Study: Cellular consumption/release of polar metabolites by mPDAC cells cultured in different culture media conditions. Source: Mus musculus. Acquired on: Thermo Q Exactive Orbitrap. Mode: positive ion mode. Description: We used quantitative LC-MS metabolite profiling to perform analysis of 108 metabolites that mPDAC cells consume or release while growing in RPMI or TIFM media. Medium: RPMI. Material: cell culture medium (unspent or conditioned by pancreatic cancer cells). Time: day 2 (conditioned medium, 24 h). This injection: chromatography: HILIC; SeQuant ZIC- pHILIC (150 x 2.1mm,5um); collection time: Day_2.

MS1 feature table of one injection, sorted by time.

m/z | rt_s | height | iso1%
144.066 | 212 | 2.0e5 | -
187.061 | 212 | 2.0e5 | -
662.503 | 212 | 2.0e5 | -
276.181 | 212 | 1.9e5 | -
79.042 | 212 | 1.8e5 | -
350.417 | 212 | 1.8e5 | -
80.050 | 212 | 1.7e5 | -
136.105 | 212 | 1.7e5 | -
293.157 | 212 | 1.6e5 | -
469.811 | 212 | 1.6e5 | -
193.092 | 212 | 1.6e5 | -
301.950 | 212 | 1.5e5 | -
294.449 | 212 | 1.5e5 | -
216.328 | 212 | 1.4e5 | -
194.081 | 212 | 1.4e5 | -
184.730 | 212 | 1.4e5 | -
232.649 | 212 | 1.4e5 | -
213.160 | 212 | 1.3e5 | -
168.069 | 212 | 1.3e5 | -
314.181 | 212 | 1.3e5 | -
586.851 | 212 | 1.3e5 | -
188.445 | 212 | 1.3e5 | -
283.123 | 212 | 1.3e5 | -
142.521 | 212 | 1.3e5 | -
468.391 | 212 | 1.3e5 | -
211.111 | 212 | 1.3e5 | -
466.411 | 212 | 1.3e5 | -
424.009 | 212 | 1.2e5 | -
287.221 | 212 | 1.2e5 | -
104.427 | 212 | 1.2e5 | -
192.272 | 212 | 1.1e5 | -
271.361 | 212 | 1.1e5 | -
155.107 | 212 | 1.1e5 | -
152.945 | 212 | 1.1e5 | -
144.157 | 212 | 1.1e5 | -
77.282 | 212 | 1.1e5 | -
213.114 | 212 | 1.1e5 | -
197.556 | 212 | 1.0e5 | -
97.533 | 212 | 1.0e5 | -
184.109 | 212 | 9.9e4 | -
395.815 | 212 | 9.8e4 | -
333.335 | 212 | 9.7e4 | -
187.108 | 212 | 9.6e4 | -
98.002 | 212 | 9.5e4 | -
663.453 | 212 | 9.1e4 | -
408.369 | 212 | 9.1e4 | -
162.562 | 212 | 9.0e4 | -
102.128 | 212 | 8.6e4 | -
260.129 | 212 | 8.2e4 | -
117.451 | 212 | 8.1e4 | -
102.093 | 213 | 4.9e5 | -
246.156 | 213 | 3.2e5 | -
204.124 | 213 | 3.2e5 | -
120.102 | 213 | 3.2e5 | -
159.528 | 213 | 2.5e5 | -
413.109 | 213 | 2.3e5 | -
89.071 | 213 | 2.2e5 | -
174.055 | 213 | 2.1e5 | -
124.078 | 213 | 2.0e5 | -
523.461 | 213 | 2.0e5 | -
553.846 | 213 | 2.0e5 | -
176.113 | 213 | 1.7e5 | -
294.444 | 213 | 1.6e5 | -
228.269 | 213 | 1.5e5 | -
154.123 | 213 | 1.5e5 | -
159.473 | 213 | 1.4e5 | -
203.140 | 213 | 1.3e5 | -
228.124 | 213 | 1.3e5 | -
119.328 | 213 | 1.2e5 | -
264.962 | 213 | 1.1e5 | -
173.116 | 213 | 1.1e5 | -
250.891 | 213 | 1.1e5 | -
94.785 | 213 | 1.1e5 | -
284.198 | 213 | 1.0e5 | -
231.125 | 213 | 1.0e5 | -
318.301 | 213 | 9.8e4 | -
638.336 | 213 | 9.4e4 | -
360.178 | 213 | 9.4e4 | -
119.072 | 213 | 9.1e4 | -
350.161 | 213 | 8.5e4 | -
200.092 | 213 | 8.1e4 | -
115.618 | 213 | 7.8e4 | -
388.255 | 213 | 7.8e4 | -
189.088 | 213 | 7.6e4 | -
96.045 | 213 | 7.2e4 | -
129.084 | 214 | 4.4e5 | -
129.061 | 214 | 4.0e5 | -
129.066 | 214 | 4.0e5 | -
123.063 | 214 | 2.3e5 | -
123.041 | 214 | 2.2e5 | -
865.330 | 214 | 1.1e5 | -
98.783 | 214 | 9.6e4 | -
245.196 | 214 | 9.4e4 | -
168.777 | 214 | 6.9e4 | -
161.093 | 216 | 6.2e5 | 14
170.093 | 216 | 2.5e5 | -
174.117 | 216 | 2.5e5 | -
276.145 | 216 | 1.8e5 | -
92.089 | 216 | 1.6e5 | -
166.087 | 216 | 1.3e5 | -
